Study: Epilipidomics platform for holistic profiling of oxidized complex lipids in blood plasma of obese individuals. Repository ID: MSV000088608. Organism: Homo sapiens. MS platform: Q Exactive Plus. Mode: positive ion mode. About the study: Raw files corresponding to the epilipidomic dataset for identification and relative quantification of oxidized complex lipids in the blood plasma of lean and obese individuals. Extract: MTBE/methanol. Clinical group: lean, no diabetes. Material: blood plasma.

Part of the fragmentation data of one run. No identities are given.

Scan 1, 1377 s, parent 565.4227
strong (>30%): 53.9625 57.0708 60.9873 81.0704 89.0599 95.0861 282.2782 310.3116

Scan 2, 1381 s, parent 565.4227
strong (>30%): 57.0705 69.0705 71.0857 83.0862 89.0604 95.0859 96.0210 109.1016 147.1899 282.2797 341.9218

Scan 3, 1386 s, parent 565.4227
strong (>30%): 56.9178 57.0707 89.0603 95.0861 97.1011 210.1014 281.2954 282.2788 310.3092 428.5170

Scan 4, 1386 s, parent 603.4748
strong (>30%): 55.0550 57.0707 67.0550 69.0705 81.0704 83.0861 93.0708 95.0857 97.1013 107.0860 109.1013 135.1168 386.8521 396.0171 447.2106 503.7034
medium (5-30%): 275.0260 434.8248

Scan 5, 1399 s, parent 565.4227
strong (>30%): 57.0707 69.0709 70.8785 71.0863 81.0706 83.0860 92.0514 95.0859 123.1169 246.2658 282.2795 310.3096

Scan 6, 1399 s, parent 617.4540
strong (>30%): 69.0705 86.0969 95.0858 105.8925 149.9518 338.7656 358.7886

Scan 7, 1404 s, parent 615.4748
strong (>30%): 57.0707 69.0707 81.0704 83.0860 89.0600 93.0701 95.0860 161.1299 247.1301 271.7058

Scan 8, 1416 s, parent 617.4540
strong (>30%): 55.0553 69.0704 81.0706 86.0967 89.0606 256.9698 371.9926 396.8128

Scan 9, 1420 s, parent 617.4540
strong (>30%): 61.9353 69.0706 86.0970 109.1015 159.1621 362.7755 366.9312 414.2711

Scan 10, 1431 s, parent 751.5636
strong (>30%): 86.0970
medium (5-30%): 57.0706 87.1003
weak (<5%): 69.0452 69.0704 71.0805 81.0706 89.0716 95.0859 260.1398 285.3565 297.8638 426.8917 651.8126 739.5915

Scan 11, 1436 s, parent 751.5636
strong (>30%): 86.0970
medium (5-30%): 87.1002 97.7044 227.7224
weak (<5%): 60.6020 72.5519 78.6270

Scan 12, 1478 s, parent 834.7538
strong (>30%): 91.0577 138.1431 184.0732 605.4630 826.7433
medium (5-30%): 63.9422 122.1574 261.8167 446.0891 481.8528 717.9868

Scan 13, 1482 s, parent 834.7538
strong (>30%): 75.0163 81.0705 83.0861 91.0581 184.0734 457.8609
